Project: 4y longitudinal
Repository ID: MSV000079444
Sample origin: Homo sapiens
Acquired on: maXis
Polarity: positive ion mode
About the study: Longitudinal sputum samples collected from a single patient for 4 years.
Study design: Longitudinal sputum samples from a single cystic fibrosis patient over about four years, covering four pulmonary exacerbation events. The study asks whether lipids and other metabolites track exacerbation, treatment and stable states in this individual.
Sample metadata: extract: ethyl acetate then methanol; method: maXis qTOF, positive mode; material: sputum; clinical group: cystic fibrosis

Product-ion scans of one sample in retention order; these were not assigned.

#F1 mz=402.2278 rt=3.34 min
+++ 33-100%	120.0801, 171.1067, 197.1269, 199.1808
++ 8-33%	129.1026, 136.0730, 173.1327, 185.1694, 189.1253, 201.1271, 211.1097, 215.1431, 227.1742, 233.1499, 253.0902, 272.1745, 288.1922, 301.1956, 305.1285, 328.1546, 343.0731, 368.1468

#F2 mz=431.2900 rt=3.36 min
+++ 33-100%	129.1016, 173.1287, 201.1257
++ 8-33%	110.0719, 120.0808, 136.0775, 150.0905, 166.1074, 199.1805, 202.1272, 209.1413, 227.1034, 227.1768, 229.1607, 231.1742, 237.1381, 243.1333, 284.0995, 311.1789, 337.1072, 350.8728, 388.8500

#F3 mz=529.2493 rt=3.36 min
+++ 33-100%	263.1404
++ 8-33%	110.0697, 118.0880, 132.1003, 159.0943, 169.1022, 229.1553, 249.1262, 264.1425, 279.1328, 324.6548, 340.7069, 380.7162, 384.1880, 385.1723, 398.1856, 416.6665, 446.7094, 470.4824, 507.7494, 508.2562, 527.2689

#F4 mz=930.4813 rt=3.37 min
+++ 33-100%	403.1864, 431.2823, 528.3070, 586.7352, 656.2582, 745.6126, 930.4725
++ 8-33%	130.0493, 245.1465, 274.0987, 279.1677, 453.2888, 470.2278, 510.2888, 517.2810, 555.2277, 652.3231, 706.2419, 720.7599, 738.2997, 739.3491, 767.3707

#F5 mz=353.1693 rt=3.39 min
+++ 33-100%	110.0692, 120.0822, 130.0856, 156.0766, 160.0453, 187.1397, 212.9248, 267.7893, 276.0439, 310.0138, 316.1369, 324.6560, 331.1104
++ 8-33%	129.1009, 147.1137, 200.1404, 223.1617, 226.1273, 238.1241, 254.0551, 326.1396, 328.0285

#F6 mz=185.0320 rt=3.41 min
+++ 33-100%	97.9675, 97.9931, 108.0446, 133.9798, 137.0029, 155.0128, 156.0116
++ 8-33%	92.0473, 96.9493, 101.9503, 109.9925, 115.9669, 116.9732, 121.9899, 124.9710, 134.9416, 142.9891, 143.0339, 143.9893, 152.0645, 173.0262, 176.9785

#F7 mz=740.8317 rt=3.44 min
+++ 33-100%	132.1045, 185.0925, 189.1235, 290.1688, 291.1683, 312.1457, 397.2322, 413.2398, 441.1510, 503.7729, 516.6520, 550.2026, 602.6733, 604.5901, 617.7809, 633.4160, 637.8063, 666.8440, 669.9054, 678.6494, 712.9483, 732.7996

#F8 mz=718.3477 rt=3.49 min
+++ 33-100%	187.0771, 205.1207, 215.1371, 229.1563, 231.1734, 258.1183, 328.1871, 329.1476, 443.1053, 471.2481, 476.2413, 504.2530, 554.2902, 571.0440, 586.9426, 589.3075, 599.3000, 629.2679, 659.7720, 659.8217, 714.3732, 716.4097

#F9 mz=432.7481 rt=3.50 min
+++ 33-100%	129.1025, 157.0618, 166.0890, 175.0740, 203.0670, 272.1292, 313.1503
++ 8-33%	120.0810, 127.0849, 131.0833, 136.0774, 156.0768, 189.0704, 242.1856, 243.1911, 260.0894, 331.1718, 352.2086, 359.1620, 386.2230, 393.2501, 406.6646

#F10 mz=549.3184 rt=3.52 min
+++ 33-100%	120.0824, 129.1013, 130.0720, 132.1018, 136.0744, 172.0715, 182.0800, 201.1283, 203.1378, 215.1436, 229.1582, 245.1851, 285.1567, 319.2354, 342.1981, 381.7374, 418.2214, 435.9455, 448.2531, 470.1932, 474.7745, 527.3253

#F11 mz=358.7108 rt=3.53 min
+++ 33-100%	120.0818, 173.1304, 187.1472, 254.1669, 307.1517, 357.1825
++ 8-33%	101.0742, 115.0881, 146.0992, 146.1160, 195.1152, 201.1262, 216.0997, 235.1300, 283.1543, 294.1292, 294.1599, 306.9006, 312.1386, 317.0842, 338.2121, 356.2052

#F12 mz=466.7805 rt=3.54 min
+++ 33-100%	201.1253, 229.1190, 428.2902
++ 8-33%	141.1041, 156.1020, 169.0987, 183.1131, 184.0947, 185.1006, 199.1765, 202.1295, 215.1395, 249.1629, 254.1865, 260.2019, 282.1845, 327.7185, 332.1597, 388.8978, 429.2926, 445.2451
+ 0-8%	375.1642

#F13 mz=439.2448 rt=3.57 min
+++ 33-100%	120.0823, 132.1036, 169.1333, 183.1121, 201.1250, 211.1434, 215.1360, 219.0218, 235.1169, 243.1253, 260.1488, 283.1409, 317.6763, 321.1770, 322.1905, 333.1306, 344.8300, 351.1263, 370.7940, 380.1658, 403.1768, 423.2163

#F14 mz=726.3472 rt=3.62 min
+++ 33-100%	185.1676, 187.1098, 212.9993, 213.1626, 214.1598, 229.1580, 230.1589, 372.1711, 397.2111, 468.7013, 509.4395, 512.2554, 527.3465, 558.2378, 604.2965, 626.8165, 647.6804, 665.3596, 720.5195, 723.8729, 724.3624
++ 8-33%	567.2978

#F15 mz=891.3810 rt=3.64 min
+++ 33-100%	229.1625, 415.2905, 581.6508, 597.2429, 643.2551, 758.8547, 878.3758, 880.3883, 887.1212, 891.3866
++ 8-33%	219.1367, 269.1785, 279.1132, 437.2388, 451.7477, 536.6972, 537.2368, 644.8219, 700.3571, 846.9755, 867.0054, 889.4140

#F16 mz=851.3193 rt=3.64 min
+++ 33-100%	229.1553
++ 8-33%	156.0663, 199.1758, 343.2021, 344.1421, 357.1787, 390.2070, 398.1292, 406.6525, 467.2116, 493.1977, 572.2288, 600.5353, 644.0034, 674.2944, 698.2861, 698.4623, 700.6310, 725.1157, 734.4275, 735.2637, 851.3300

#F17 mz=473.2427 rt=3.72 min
+++ 33-100%	201.1243, 215.1422
++ 8-33%	102.0389, 136.0756, 143.1198, 167.1191, 169.0945, 210.0988, 229.1158, 231.1154, 232.0821, 232.1185, 233.0837, 245.1860, 251.1438, 268.0858, 274.1053, 287.8453, 338.6784, 357.1378, 362.8012, 363.1653

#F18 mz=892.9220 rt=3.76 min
+++ 33-100%	429.2721, 430.2809, 516.3043, 582.2592, 769.3457, 796.3484, 797.3655
++ 8-33%	167.0793, 245.1821, 280.1689, 453.2001, 490.7566, 503.2817, 654.3070, 684.8904, 697.2877, 774.3933, 799.2578, 819.3672, 826.4357, 828.3936, 890.9843

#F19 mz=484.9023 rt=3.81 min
+++ 33-100%	127.0527, 127.0908, 129.1022, 142.0976, 249.1297, 277.1225, 294.9114, 321.1978, 342.1889, 365.1591, 376.1362, 384.9217, 404.1721, 408.3358, 410.8478, 413.6536, 416.4350, 418.7409, 420.8513, 426.1950, 472.2280, 482.2581

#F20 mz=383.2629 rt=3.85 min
+++ 33-100%	158.1166, 304.2140, 304.7179
++ 8-33%	115.0765, 132.1079, 215.1220, 265.1237, 275.6990, 277.1384, 277.8246, 287.2210, 289.9087, 300.1671, 305.1251, 309.8784, 319.9114, 328.9699, 333.9047, 334.3849, 338.1219, 371.1313, 374.6940

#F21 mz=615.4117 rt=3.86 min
+++ 33-100%	120.0810, 129.1019, 147.1146, 225.1245, 242.1884, 243.1344, 260.1965, 615.4128
++ 8-33%	158.1017, 187.1070, 197.1319, 213.1637, 264.1056, 291.7074, 301.2163, 314.2146, 356.2263, 385.3020, 511.7375, 540.6234, 553.3395, 556.2881

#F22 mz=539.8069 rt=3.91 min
+++ 33-100%	263.1416, 297.1566
++ 8-33%	120.0826, 200.1742, 215.1407, 263.3074, 264.1449, 298.1584, 325.1545, 340.6665, 357.2126, 424.4889, 434.7869, 442.4962, 476.6801, 477.7169, 478.2307, 494.7547, 498.4974, 507.4944, 524.2831, 538.2336

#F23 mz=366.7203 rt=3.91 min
+++ 33-100%	103.0566, 120.0809, 143.1172, 171.1165, 185.0981, 238.9725, 245.1216, 262.0526, 266.0758, 272.9006, 276.1090, 276.8568, 280.1682, 282.7224, 306.8719, 314.1529, 315.8605, 332.1652, 342.7745, 343.8845, 346.0913, 349.8558

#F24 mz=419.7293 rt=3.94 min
+++ 33-100%	120.0808, 159.0932, 166.0839, 170.0618, 255.1506, 272.1753
++ 8-33%	171.0619, 186.1310, 229.1595, 273.1846, 297.9026, 303.9477, 343.8919, 350.8840, 352.8850, 375.3376, 392.8770, 393.4532, 405.8543, 411.2086, 414.2123, 419.7342

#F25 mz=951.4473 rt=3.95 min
+++ 33-100%	182.0777, 221.0913, 248.1220, 407.1919, 441.2095, 493.2331, 537.2599, 564.2256, 598.6250, 603.7830, 704.8146, 720.9202, 751.8589, 758.3121, 786.2018, 804.4030, 862.0782, 888.2063, 890.0697, 898.7357, 948.4542
++ 8-33%	941.4188

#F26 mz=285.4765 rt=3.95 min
+++ 33-100%	120.0802, 132.0853, 144.0803, 170.0626, 171.0619, 172.1125, 189.0996, 192.0834, 198.9119, 215.8757, 221.9266, 226.9066, 228.9246, 232.9075, 242.8988, 244.9188, 246.9040, 260.9069, 269.8941, 269.9284, 278.9304, 281.9432

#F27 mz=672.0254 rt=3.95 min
+++ 33-100%	263.1388
++ 8-33%	215.1411, 264.1454, 274.1151, 305.1633, 323.1724, 367.1890, 369.3660, 420.2246, 433.7459, 439.7518, 515.7522, 523.2640, 560.7845, 574.7357, 585.3112, 601.2524, 610.2996, 631.3590, 651.7438, 669.3349, 669.4125

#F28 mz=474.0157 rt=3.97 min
+++ 33-100%	136.0765, 143.0482, 147.1138, 183.1508, 201.1271, 243.1439, 251.1139, 260.2291, 270.1874, 278.1577, 283.2045, 292.1991, 319.3741, 323.6671, 383.1510, 389.9240, 391.2430, 403.8441, 409.6721, 436.1782, 460.2901, 470.8538

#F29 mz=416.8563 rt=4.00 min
+++ 33-100%	120.0807, 245.1310, 347.8893, 398.1451, 415.2053
++ 8-33%	146.0919, 229.1203, 240.0690, 261.1674, 298.9099, 338.8542, 339.7341, 353.0720, 357.0208, 357.1524, 375.8699, 377.1482, 379.1335, 390.8322, 392.8906, 395.1011, 399.6993

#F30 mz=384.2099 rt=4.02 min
+++ 33-100%	130.0638, 132.0787, 132.1045, 159.0928, 162.0955, 170.0595, 171.0608, 187.0880, 229.0902, 237.0964, 240.1430, 247.0886, 255.1478, 272.1756, 299.9189, 302.1358, 309.1526, 311.8258, 321.8687, 325.3988, 336.1633, 355.1670
